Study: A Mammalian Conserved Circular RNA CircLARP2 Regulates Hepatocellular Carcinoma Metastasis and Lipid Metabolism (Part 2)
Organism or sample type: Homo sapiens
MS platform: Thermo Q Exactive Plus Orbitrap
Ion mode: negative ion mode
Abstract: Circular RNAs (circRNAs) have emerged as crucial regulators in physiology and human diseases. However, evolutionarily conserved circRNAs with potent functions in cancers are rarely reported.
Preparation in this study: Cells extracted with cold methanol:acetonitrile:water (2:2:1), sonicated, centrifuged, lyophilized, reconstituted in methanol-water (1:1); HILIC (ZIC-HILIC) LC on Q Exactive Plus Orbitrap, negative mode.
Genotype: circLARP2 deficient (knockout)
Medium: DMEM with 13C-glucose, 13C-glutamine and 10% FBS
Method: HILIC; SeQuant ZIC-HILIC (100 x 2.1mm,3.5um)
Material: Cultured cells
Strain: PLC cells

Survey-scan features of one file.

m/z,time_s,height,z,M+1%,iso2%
514.893,825,2.3e5,-,-,-
488.790,825,2.3e5,-,-,-
662.824,825,2.2e5,-,-,-
150.884,825,2.2e5,-,-,-
548.814,825,2.1e5,-,-,-
642.826,825,1.9e5,-,-,-
596.832,825,1.8e5,-,-,-
262.900,825,1.8e5,-,-,-
530.842,825,1.8e5,-,-,-
222.878,825,1.8e5,-,-,-
678.772,825,1.8e5,-,-,-
510.845,825,1.7e5,-,-,-
320.844,825,1.7e5,-,-,-
189.889,825,1.7e5,-,-,-
149.919,825,1.6e5,-,-,-
742.768,825,1.6e5,-,-,-
628.757,825,1.6e5,-,-,-
298.877,825,1.6e5,-,-,-
284.886,826,1.0e6,-,-,-
436.866,826,9.9e5,-,-,-
136.894,826,9.2e5,-,-,-
504.854,826,9.0e5,1,27,-
424.911,826,7.8e5,-,-,-
606.792,826,7.5e5,1,20,67
193.926,826,6.3e5,-,-,-
149.937,826,6.1e5,-,-,-
572.842,826,5.5e5,1,27,62
542.798,826,5.3e5,-,-,-
327.877,826,5.2e5,-,-,-
206.874,826,4.9e5,-,-,-
296.870,826,4.8e5,-,-,-
594.836,826,4.4e5,-,-,-
394.867,826,4.1e5,-,-,-
316.851,826,4.0e5,-,-,-
674.780,826,3.7e5,-,-,-
318.847,826,3.7e5,-,-,-
298.865,826,3.6e5,-,-,-
676.775,826,3.3e5,-,-,-
208.870,826,3.3e5,-,-,-
147.921,826,3.2e5,-,-,-
544.794,826,3.2e5,-,-,-
106.926,826,3.1e5,-,-,-
490.786,826,2.9e5,-,-,-
115.929,826,2.8e5,-,-,-
156.981,826,2.7e5,-,-,-
476.807,826,2.6e5,-,-,-
402.917,826,2.5e5,-,-,-
286.882,826,2.5e5,-,-,-
312.865,826,2.5e5,-,-,-
329.901,826,2.3e5,-,-,-
163.913,826,2.2e5,-,-,-
250.864,826,2.2e5,-,-,-
594.808,826,2.1e5,-,-,-
183.898,826,2.1e5,-,-,-
612.782,826,2.0e5,-,-,-
312.902,826,2.0e5,-,-,-
140.887,826,2.0e5,-,-,-
470.904,826,1.8e5,-,-,-
152.880,826,1.8e5,-,-,-
236.885,826,1.8e5,-,-,-
138.892,826,1.7e5,-,-,-
311.169,826,1.7e5,-,-,-
252.860,826,1.7e5,-,-,-
754.723,826,1.6e5,-,-,-
108.899,826,1.6e5,-,-,-
756.718,826,1.5e5,-,-,-
658.802,826,4.1e5,-,-,-
738.747,826,2.4e5,-,-,-
622.856,826,2.2e5,-,-,-
343.856,826,1.7e5,-,-,-
246.936,826,1.6e5,-,-,-
438.864,826,1.0e6,-,-,-
189.932,826,9.1e5,-,-,-
486.882,826,8.6e5,1,17,17
280.892,826,7.9e5,-,-,-
656.807,826,7.7e5,-,-,-
524.825,826,7.0e5,-,-,-
278.876,826,6.8e5,-,-,-
506.851,826,6.5e5,1,22,-
130.966,826,5.7e5,-,-,-
279.894,826,5.5e5,-,-,-
474.809,826,5.3e5,-,-,-
586.796,826,4.8e5,-,-,-
234.887,826,4.8e5,-,-,-
668.763,826,4.6e5,-,-,-
554.869,826,4.3e5,1,28,-
736.750,826,3.9e5,-,-,-
548.852,826,3.8e5,-,-,-
654.783,826,3.7e5,-,-,-
303.912,826,3.6e5,-,-,-
670.758,826,3.6e5,1,27,74
616.839,826,3.6e5,-,-,-
720.773,826,3.2e5,-,-,-
458.835,826,3.1e5,-,-,-
634.812,826,3.0e5,-,-,-
330.831,826,3.0e5,-,-,-
566.825,826,2.8e5,-,-,-
437.868,826,2.8e5,-,-,-
526.821,826,2.8e5,-,-,-
129.879,826,2.8e5,-,-,-
332.826,826,2.7e5,-,-,-
786.766,826,2.7e5,-,-,-
337.862,826,2.6e5,-,-,-
604.768,826,2.5e5,-,-,-
724.795,826,2.4e5,-,-,-
341.856,826,2.3e5,-,-,-
656.779,826,2.2e5,-,-,-
788.762,826,2.1e5,-,-,-
380.845,826,2.1e5,-,-,-
257.919,826,2.1e5,-,-,-
604.794,826,2.0e5,-,-,-
536.806,826,2.0e5,-,-,-
800.716,826,2.0e5,-,-,-
309.174,826,2.0e5,-,-,-
704.797,826,1.9e5,-,-,-
714.756,826,1.8e5,-,-,-
684.827,826,1.7e5,-,-,-
618.748,826,1.7e5,-,-,-
868.704,826,1.6e5,-,-,-
467.819,826,1.6e5,-,-,-
279.857,826,1.6e5,-,-,-
131.876,826,1.6e5,-,-,-
620.744,826,1.6e5,-,-,-
740.742,826,1.6e5,-,-,-
578.792,826,1.6e5,-,-,-
474.835,826,1.5e5,-,-,-
358.921,826,1.5e5,-,-,-
456.837,827,7.6e5,-,-,-
718.778,827,7.1e5,-,-,-
600.776,827,4.9e5,1,31,94
175.951,827,4.8e5,-,-,-
568.822,827,4.1e5,-,-,-
132.982,827,3.7e5,-,-,-
636.810,827,3.5e5,-,-,-
314.853,827,3.5e5,-,-,-
780.748,827,3.2e5,-,-,-
296.881,827,2.5e5,-,-,-
706.822,827,2.5e5,-,-,-
164.969,827,2.2e5,-,-,-
798.722,827,1.9e5,-,-,-
145.942,827,9.5e5,-,-,-
203.060,827,7.8e5,-,-,-
312.857,827,5.2e5,-,-,-
449.847,827,3.5e5,-,-,-
762.776,827,3.4e5,-,-,-
456.862,827,2.7e5,-,-,-
782.743,827,2.5e5,-,-,-
848.736,827,2.5e5,-,-,-
694.788,827,2.5e5,-,-,-
182.946,827,2.3e5,-,-,-
830.763,827,2.2e5,-,-,-
313.855,827,1.9e5,-,-,-
700.805,827,7.7e5,1,17,-
294.885,827,6.4e5,-,-,-
321.904,827,3.2e5,-,-,-
768.792,827,3.2e5,-,-,-
518.833,827,2.2e5,-,-,-
127.873,827,2.2e5,-,-,-
510.803,827,1.8e5,-,-,-
850.732,827,1.6e5,-,-,-
638.834,828,9.2e5,-,-,-
136.894,828,7.6e5,-,-,-
135.913,828,4.9e5,-,-,-
179.903,828,3.3e5,-,-,-
132.923,828,2.2e5,-,-,-
387.876,828,2.0e5,-,-,-
442.816,828,1.7e5,-,-,-
586.821,828,2.5e5,-,-,-
218.982,828,2.1e5,-,-,-
101.952,828,1.9e5,-,-,-
492.832,828,1.6e5,-,-,-
654.808,828,1.5e5,-,-,-
125.884,829,2.6e5,-,-,-
576.863,829,4.9e5,-,-,-
902.608,829,8.9e5,-,-,-
901.605,829,8.6e5,-,-,-
866.568,829,5.1e5,1,49,30
835.534,829,2.9e5,-,-,-
875.598,829,2.8e5,-,-,-
863.558,829,2.8e5,-,-,-
837.541,829,2.6e5,-,-,-
839.550,829,2.4e5,1,67,-
860.531,829,2.3e5,-,-,-
834.530,829,2.1e5,-,-,-
884.538,829,2.1e5,-,-,-
877.604,829,2.1e5,-,-,-
905.621,829,2.0e5,-,-,-
766.535,829,2.0e5,-,-,-
852.592,829,1.9e5,1,56,-
857.519,829,1.9e5,1,58,-
845.568,829,1.7e5,-,-,-
644.851,829,1.7e5,-,-,-
953.538,829,1.6e5,1,49,-
790.546,829,1.5e5,-,-,-
136.894,829,5.1e5,-,-,-
761.516,829,3.0e5,-,-,-
136.872,829,2.0e5,-,-,-
777.572,829,1.7e5,-,-,-
446.906,830,5.0e5,-,-,-
166.994,830,4.4e5,-,-,-
903.612,830,3.8e5,-,-,-
168.836,830,3.1e5,-,-,-
134.875,830,2.3e5,-,-,-
847.574,830,2.3e5,-,-,-
765.530,830,2.2e5,-,-,-
906.624,830,1.5e5,-,-,-
248.960,830,7.5e5,-,-,-
316.948,830,3.6e5,-,-,-
514.893,830,2.3e5,-,-,-
184.950,830,1.8e5,-,-,-
154.974,830,1.8e5,-,-,-
464.878,830,1.6e5,-,-,-
152.978,831,6.4e5,-,-,-
170.833,831,4.3e5,-,-,-
760.514,831,4.2e5,-,-,-
599.321,831,4.0e5,1,35,-
602.331,831,3.8e5,-,-,-
763.524,831,3.8e5,1,69,-
230.956,831,3.7e5,-,-,-
883.536,831,3.3e5,-,-,-
789.543,831,2.8e5,-,-,-
836.538,831,2.7e5,-,-,-
788.544,831,2.5e5,-,-,-
773.558,831,2.2e5,-,-,-
844.564,831,2.2e5,-,-,-
849.581,831,2.1e5,-,-,-
771.551,831,2.1e5,-,-,-
786.531,831,2.1e5,1,54,-
791.552,831,2.0e5,-,-,-
611.360,831,1.8e5,-,-,-
612.364,831,1.7e5,-,-,-
614.370,831,1.7e5,-,-,-
430.860,831,1.6e5,-,-,-
880.615,831,1.6e5,-,-,-
172.830,831,2.2e5,-,-,-
386.862,831,1.9e5,-,-,-
610.357,831,1.5e5,-,-,-
770.547,831,1.5e5,-,-,-
300.902,831,2.9e5,-,-,-
102.957,831,2.9e5,-,-,-
339.876,831,1.7e5,-,-,-
231.931,832,8.2e5,-,-,-
129.976,832,5.9e5,-,-,-
128.878,832,3.9e5,-,-,-
164.836,832,3.2e5,-,-,-
259.934,832,2.8e5,-,-,-
368.889,832,2.5e5,-,-,-
238.932,832,2.0e5,-,-,-
150.948,832,2.0e5,-,-,-
310.857,832,1.9e5,-,-,-
299.919,832,1.9e5,-,-,-
209.919,832,1.8e5,-,-,-
362.874,832,1.7e5,-,-,-
384.935,832,1.5e5,-,-,-
162.839,832,9.6e5,-,-,-
126.881,832,5.6e5,-,-,-
232.915,832,4.5e5,-,-,-
119.947,832,2.9e5,-,-,-
170.871,832,2.5e5,-,-,-
118.927,832,2.5e5,-,-,-
772.554,832,2.3e5,-,-,-
255.822,832,2.2e5,-,-,-
318.875,832,2.1e5,-,-,-
774.561,832,2.0e5,-,-,-
775.565,832,1.9e5,-,-,-
604.337,832,1.9e5,-,-,-
172.868,832,1.8e5,-,-,-
266.031,832,1.7e5,-,-,-
181.917,832,1.7e5,-,-,-
776.569,832,1.7e5,-,-,-
187.861,832,1.6e5,-,-,-
616.377,832,1.6e5,-,-,-
601.327,832,1.5e5,-,-,-
166.924,832,5.8e5,-,-,-
249.041,832,1.7e5,-,-,-
155.874,833,8.1e5,-,-,-
157.872,833,3.5e5,-,-,-
257.819,833,2.3e5,-,-,-
153.868,833,1.9e5,-,-,-
762.519,833,1.7e5,-,-,-
233.861,833,1.6e5,-,-,-
173.829,833,1.6e5,-,-,-
119.907,833,5.2e5,-,-,-
138.860,833,3.2e5,-,-,-
522.284,833,1.9e5,-,-,-
169.834,833,1.0e6,-,-,-
167.837,833,1.0e6,-,-,-
171.831,833,5.3e5,-,-,-
215.922,833,4.4e5,-,-,-
185.911,833,4.0e5,-,-,-
243.953,833,2.2e5,-,-,-
163.897,833,1.9e5,-,-,-
121.904,833,1.9e5,-,-,-
136.892,833,1.0e6,-,-,-
100.926,833,6.7e5,-,-,-
135.895,833,4.7e5,-,-,-
118.900,833,3.9e5,-,-,-
150.889,833,3.1e5,-,-,-
206.824,833,2.8e5,-,-,-
227.795,833,2.8e5,-,-,-
197.856,833,2.3e5,-,-,-
113.926,833,1.7e5,-,-,-
157.900,833,1.5e5,-,-,-
293.783,833,1.5e5,-,-,-
260.902,834,8.2e5,-,-,-
198.931,834,4.6e5,-,-,-
328.890,834,3.1e5,-,-,-
396.877,834,1.8e5,-,-,-
300.851,834,1.8e5,-,-,-
184.916,834,1.6e5,-,-,-
201.859,834,1.0e6,-,-,-
222.841,834,8.9e5,-,-,-
216.854,834,8.5e5,-,-,-
118.927,834,6.9e5,-,-,-
284.877,834,6.8e5,1,26,-
230.869,834,5.3e5,-,-,-
183.856,834,4.9e5,-,-,-
228.010,834,4.9e5,2,15,-
198.864,834,4.5e5,-,-,-
225.798,834,4.5e5,-,-,-
258.901,834,4.3e5,-,-,-
160.935,834,3.7e5,-,-,-
270.862,834,3.1e5,-,-,-
174.864,834,2.3e5,-,-,-
299.776,834,2.2e5,-,-,-
217.854,834,1.9e5,-,-,-
202.857,834,1.9e5,-,-,-
101.924,834,1.8e5,-,-,-
219.833,834,1.6e5,-,-,-
312.909,834,5.3e5,1,20,-
268.868,834,3.1e5,-,-,-
242.976,834,2.7e5,-,-,-
223.841,834,1.9e5,-,-,-
232.897,834,1.9e5,-,-,-
241.793,834,1.5e5,-,-,-
179.038,834,7.9e5,-,-,-
198.832,834,7.9e5,-,-,-
164.998,834,6.2e5,-,-,-
200.830,834,5.8e5,-,-,-
129.936,834,5.7e5,-,-,-
298.988,834,4.6e5,-,-,-
173.926,834,3.7e5,-,-,-
246.886,834,3.2e5,-,-,-
221.025,834,2.9e5,-,-,-
228.842,834,2.3e5,-,-,-
248.902,834,2.1e5,-,-,-
213.819,834,1.8e5,-,-,-
202.827,834,1.6e5,-,-,-
230.840,834,1.6e5,-,-,-
234.912,834,1.5e5,-,-,-
246.075,835,9.1e5,2,22,-
137.999,835,6.7e5,-,-,-
234.761,835,4.0e5,-,-,-
214.874,835,2.8e5,-,-,-
145.923,835,2.5e5,-,-,-
232.059,835,2.0e5,-,-,-
261.775,835,2.0e5,-,-,-
263.772,835,1.7e5,-,-,-
525.293,835,1.7e5,1,37,-
152.925,835,3.4e5,-,-,-
204.902,835,1.6e5,-,-,-
280.941,835,1.6e5,-,-,-
245.067,835,7.0e5,2,23,-
224.062,836,8.0e5,2,16,-
256.955,836,5.1e5,-,-,-
277.006,836,3.1e5,-,-,-
182.954,836,2.1e5,-,-,-
333.897,836,1.9e5,-,-,-
232.764,836,5.2e5,-,-,-
108.935,836,3.4e5,-,-,-
230.766,836,3.0e5,-,-,-
394.891,836,2.9e5,-,-,-
388.874,836,2.4e5,-,-,-
228.960,836,6.0e5,-,-,-
134.988,836,4.7e5,-,-,-
326.903,836,3.1e5,-,-,-
210.949,836,2.8e5,-,-,-
106.993,836,2.1e5,-,-,-
100.905,836,1.8e5,-,-,-
239.085,836,1.6e5,-,-,-
154.923,836,1.5e5,-,-,-
110.934,837,1.8e5,-,-,-
258.916,837,2.9e5,-,-,-
142.896,838,1.8e5,-,-,-
142.983,838,1.6e5,-,-,-
207.967,838,2.6e5,-,-,-
320.886,838,7.3e5,-,-,-
427.858,839,2.6e5,-,-,-
445.831,839,1.7e5,-,-,-
363.893,839,1.6e5,-,-,-
359.871,839,3.3e5,-,-,-
128.967,839,6.3e5,-,-,-
235.999,839,4.3e5,-,-,-
163.978,840,1.9e5,-,-,-
297.900,840,1.9e5,-,-,-
193.857,840,2.6e5,-,-,-
377.844,840,1.7e5,-,-,-
443.831,840,3.3e5,-,-,-
505.801,840,2.2e5,-,-,-
414.828,840,1.5e5,-,-,-
